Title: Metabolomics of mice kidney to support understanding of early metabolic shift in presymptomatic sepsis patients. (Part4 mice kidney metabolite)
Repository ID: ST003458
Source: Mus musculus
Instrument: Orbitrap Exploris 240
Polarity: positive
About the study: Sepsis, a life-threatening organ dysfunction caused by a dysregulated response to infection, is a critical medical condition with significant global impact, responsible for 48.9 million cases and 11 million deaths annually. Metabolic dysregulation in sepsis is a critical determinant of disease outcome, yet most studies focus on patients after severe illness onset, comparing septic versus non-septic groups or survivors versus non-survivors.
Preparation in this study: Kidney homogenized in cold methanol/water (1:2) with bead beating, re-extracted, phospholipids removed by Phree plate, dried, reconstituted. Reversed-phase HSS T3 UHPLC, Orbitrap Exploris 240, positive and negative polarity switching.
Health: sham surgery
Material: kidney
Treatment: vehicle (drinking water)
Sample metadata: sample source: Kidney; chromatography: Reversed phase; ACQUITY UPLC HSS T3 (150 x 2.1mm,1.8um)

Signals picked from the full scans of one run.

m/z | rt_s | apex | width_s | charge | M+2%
282.118 | 74 | 3.8e5 | 3 | - | -
69.045 | 74 | 3.0e5 | 5 | - | -
205.068 | 75 | 9.4e5 | 3 | - | -
74.096 | 75 | 7.7e5 | 3 | - | -
262.151 | 75 | 6.5e5 | 2 | - | -
203.053 | 75 | 6.0e5 | 7 | - | -
234.108 | 75 | 5.3e5 | 3 | - | -
389.132 | 75 | 3.6e5 | 7 | - | -
141.999 | 76 | 9.8e5 | 3 | - | -
90.091 | 76 | 3.7e5 | 5 | - | -
207.207 | 77 | 3.3e6 | 3 | 1 | -
205.082 | 77 | 3.9e5 | 2 | - | -
222.183 | 77 | 3.4e5 | 3 | - | -
273.003 | 78 | 5.0e5 | 3 | - | -
190.107 | 78 | 5.1e5 | 6 | - | -
119.084 | 78 | 3.3e5 | 3 | - | -
244.129 | 78 | 3.1e5 | 3 | - | -
246.156 | 79 | 3.8e6 | 3 | 1 | -
237.181 | 79 | 6.0e5 | 4 | - | -
189.016 | 79 | 4.6e5 | 2 | - | -
140.068 | 79 | 2.9e5 | 2 | - | -
168.087 | 80 | 3.5e6 | 3 | - | -
259.086 | 80 | 2.3e6 | 3 | 1 | -
244.079 | 80 | 8.8e5 | 3 | - | -
260.053 | 80 | 6.9e5 | 3 | - | -
166.053 | 80 | 5.6e5 | 3 | - | -
194.102 | 80 | 5.3e5 | 3 | - | -
164.128 | 80 | 4.8e5 | 3 | - | -
176.092 | 80 | 4.0e5 | 3 | - | -
250.985 | 80 | 4.0e5 | 3 | - | -
241.130 | 80 | 3.7e5 | 3 | - | -
159.076 | 80 | 3.0e5 | 4 | - | -
373.066 | 80 | 4.0e6 | 2 | - | -
218.113 | 80 | 1.6e6 | 3 | - | -
204.087 | 80 | 1.4e6 | 3 | - | -
150.076 | 80 | 1.2e6 | 4 | - | -
224.992 | 80 | 1.2e6 | 2 | - | -
177.087 | 80 | 1.0e6 | 3 | - | -
133.050 | 80 | 7.5e5 | 4 | - | -
426.985 | 80 | 7.4e5 | 3 | - | -
139.015 | 80 | 5.8e5 | 2 | - | -
86.096 | 80 | 5.8e5 | 3 | - | -
315.168 | 80 | 5.5e5 | 3 | - | -
186.076 | 80 | 5.4e5 | 3 | - | -
132.065 | 80 | 3.9e5 | 3 | - | -
222.097 | 80 | 3.8e5 | 3 | - | -
199.086 | 80 | 3.4e5 | 3 | - | -
262.140 | 81 | 3.7e6 | 3 | 1 | -
290.100 | 81 | 8.1e5 | 3 | - | -
286.961 | 81 | 6.2e5 | 3 | - | -
86.060 | 82 | 3.9e6 | 3 | - | -
319.161 | 82 | 3.8e6 | 3 | 1 | -
120.102 | 82 | 2.6e6 | 11 | - | -
170.092 | 82 | 9.7e5 | 3 | - | -
130.086 | 82 | 5.1e5 | 3 | - | -
303.178 | 82 | 2.2e6 | 3 | - | -
201.087 | 82 | 6.6e5 | 3 | - | -
89.964 | 82 | 5.1e5 | 25 | - | -
276.167 | 82 | 4.1e5 | 3 | - | -
87.044 | 83 | 3.2e6 | 2 | 1 | -
291.130 | 83 | 1.7e6 | 3 | - | -
172.166 | 83 | 1.0e6 | 3 | - | -
275.135 | 83 | 3.5e5 | 3 | - | -
170.163 | 84 | 3.8e6 | 3 | - | -
332.274 | 84 | 3.4e6 | 3 | - | -
202.078 | 84 | 2.9e6 | 4 | 1 | -
69.137 | 84 | 9.7e5 | 3 | - | -
111.148 | 84 | 5.7e5 | 3 | - | -
288.248 | 84 | 5.4e5 | 3 | - | -
191.102 | 84 | 3.1e5 | 3 | - | -
323.218 | 84 | 3.2e6 | 3 | - | -
102.091 | 84 | 3.1e6 | 3 | - | -
85.028 | 84 | 1.6e6 | 3 | - | -
117.959 | 84 | 1.3e6 | 5 | - | -
163.110 | 84 | 1.3e6 | 4 | - | -
279.191 | 84 | 9.0e5 | 3 | - | -
203.086 | 84 | 8.1e5 | 4 | - | -
69.045 | 85 | 5.4e5 | 5 | - | -
188.176 | 85 | 4.7e5 | 3 | - | -
129.066 | 85 | 3.2e5 | 2 | - | -
173.042 | 86 | 2.0e6 | 3 | - | -
247.042 | 86 | 8.0e5 | 2 | - | -
73.969 | 86 | 3.4e5 | 40 | - | -
151.144 | 86 | 1.1e6 | 2 | - | -
235.092 | 86 | 6.3e5 | 3 | - | -
230.113 | 86 | 5.4e5 | 4 | - | -
114.091 | 87 | 9.6e5 | 4 | - | -
132.102 | 87 | 4.4e5 | 6 | - | -
304.162 | 88 | 3.0e6 | 3 | 1 | -
337.161 | 88 | 1.7e6 | 3 | 1 | -
72.081 | 88 | 6.4e5 | 3 | - | -
186.076 | 88 | 4.8e5 | 5 | - | -
260.053 | 88 | 3.9e5 | 4 | - | -
400.117 | 88 | 2.8e6 | 3 | - | -
204.087 | 88 | 9.7e5 | 5 | 1 | -
215.995 | 88 | 9.2e5 | 3 | - | -
285.053 | 88 | 7.1e5 | 3 | - | -
222.097 | 88 | 6.5e5 | 4 | - | -
161.092 | 88 | 6.2e5 | 3 | - | -
138.052 | 88 | 5.1e5 | 2 | - | -
231.134 | 88 | 4.6e5 | 3 | - | -
117.068 | 88 | 4.4e5 | 3 | - | -
137.071 | 89 | 2.2e6 | 3 | 1 | -
236.113 | 90 | 2.6e6 | 3 | 1 | -
244.079 | 90 | 9.9e5 | 5 | 1 | -
120.066 | 90 | 2.8e5 | 3 | - | -
173.042 | 91 | 4.0e6 | 3 | - | -
168.087 | 91 | 1.6e6 | 3 | - | -
150.076 | 91 | 8.1e5 | 3 | - | -
133.050 | 91 | 3.5e5 | 4 | - | -
247.042 | 91 | 3.2e5 | 4 | - | -
132.066 | 91 | 3.1e5 | 3 | - | -
176.128 | 91 | 1.2e6 | 3 | - | -
273.119 | 92 | 5.3e5 | 3 | - | -
289.151 | 93 | 4.5e5 | 3 | - | -
219.098 | 93 | 3.9e6 | 2 | 1 | -
133.080 | 93 | 3.8e6 | 4 | 1 | -
90.055 | 93 | 3.5e6 | 4 | 1 | -
143.081 | 93 | 3.0e6 | 2 | - | -
189.135 | 93 | 2.7e6 | 3 | 1 | -
263.146 | 93 | 2.6e6 | 3 | 1 | -
259.140 | 93 | 1.6e6 | 2 | 1 | -
246.181 | 93 | 1.6e6 | 2 | - | -
134.027 | 93 | 1.0e6 | 2 | - | -
130.086 | 93 | 1.0e6 | 3 | - | -
133.074 | 93 | 9.3e5 | 4 | - | -
87.044 | 93 | 7.1e5 | 3 | - | -
191.103 | 93 | 7.1e5 | 3 | - | -
162.956 | 93 | 5.2e5 | 3 | - | -
263.087 | 93 | 5.0e5 | 2 | - | -
148.060 | 93 | 4.9e5 | 5 | - | -
404.225 | 93 | 4.0e5 | 2 | - | -
297.145 | 93 | 3.9e5 | 2 | - | -
347.229 | 93 | 3.9e5 | 4 | - | -
238.155 | 93 | 3.4e5 | 2 | - | -
88.021 | 93 | 3.4e5 | 3 | - | -
244.166 | 93 | 3.2e5 | 2 | - | -
147.076 | 93 | 3.1e5 | 3 | - | -
252.163 | 93 | 2.9e5 | 2 | - | -
188.128 | 93 | 2.8e5 | 3 | - | -
201.087 | 94 | 1.3e6 | 3 | - | -
249.108 | 94 | 5.1e5 | 3 | - | -
210.061 | 95 | 1.0e6 | 4 | 1 | -
169.097 | 95 | 3.0e6 | 3 | 1 | -
255.145 | 95 | 1.7e6 | 3 | 1 | -
152.071 | 95 | 1.4e6 | 3 | 1 | -
102.091 | 95 | 7.0e5 | 3 | 1 | -
244.129 | 95 | 2.8e5 | 3 | - | -
225.123 | 96 | 1.6e6 | 3 | 1 | -
222.112 | 97 | 1.1e6 | 14 | - | -
186.106 | 97 | 3.9e5 | 4 | - | -
260.124 | 97 | 1.0e6 | 3 | 1 | -
247.140 | 97 | 8.6e5 | 3 | 1 | -
277.103 | 97 | 7.2e5 | 3 | 1 | -
259.093 | 97 | 5.9e5 | 3 | - | -
132.102 | 97 | 4.0e5 | 4 | - | -
84.044 | 98 | 3.6e5 | 10 | - | -
246.091 | 98 | 3.5e5 | 3 | 1 | -
116.107 | 99 | 1.2e6 | 4 | 1 | -
161.092 | 99 | 8.4e5 | 3 | 1 | -
144.065 | 99 | 6.8e5 | 3 | - | -
175.108 | 100 | 9.9e5 | 4 | 1 | -
217.118 | 100 | 4.0e5 | 4 | 1 | 4
257.124 | 100 | 3.1e5 | 4 | - | -
303.166 | 102 | 8.5e5 | 5 | - | -
74.096 | 103 | 1.4e6 | 2 | 1 | -
89.964 | 103 | 5.9e5 | 11 | - | -
189.123 | 103 | 7.1e5 | 4 | 1 | -
190.107 | 103 | 4.9e5 | 4 | 1 | -
117.959 | 104 | 1.4e6 | 17 | 1 | -
248.113 | 104 | 4.2e5 | 4 | 1 | -
141.066 | 104 | 3.0e5 | 4 | - | -
127.073 | 105 | 4.0e5 | 3 | - | -
69.045 | 106 | 4.9e5 | 35 | - | -
281.107 | 106 | 1.9e6 | 3 | 1 | 4
176.139 | 106 | 4.9e5 | 3 | - | -
198.087 | 106 | 3.7e5 | 3 | - | -
144.048 | 106 | 3.3e5 | 3 | - | -
187.108 | 107 | 1.2e6 | 4 | 1 | -
232.129 | 107 | 8.0e5 | 3 | 1 | -
140.071 | 108 | 6.6e5 | 3 | 1 | -
260.124 | 108 | 4.6e5 | 3 | - | -
72.080 | 108 | 4.2e5 | 3 | - | -
229.119 | 108 | 2.1e6 | 3 | 1 | -
278.117 | 108 | 8.0e5 | 3 | - | -
399.145 | 108 | 6.5e5 | 3 | 1 | -
253.130 | 109 | 2.1e6 | 3 | 1 | -
269.113 | 109 | 3.8e5 | 3 | 1 | -
235.119 | 109 | 3.4e5 | 3 | - | -
324.059 | 109 | 3.0e5 | 3 | 1 | -
255.098 | 110 | 1.6e6 | 3 | 1 | -
123.055 | 110 | 1.2e6 | 4 | 1 | -
218.011 | 110 | 8.3e5 | 3 | - | -
289.085 | 110 | 6.7e5 | 3 | - | -
406.163 | 110 | 6.4e5 | 3 | - | -
301.151 | 110 | 6.3e5 | 6 | 1 | -
405.156 | 110 | 5.1e5 | 3 | - | -
160.133 | 110 | 7.5e5 | 3 | 1 | -
116.107 | 110 | 4.5e5 | 3 | - | -
176.164 | 110 | 4.3e5 | 3 | - | -
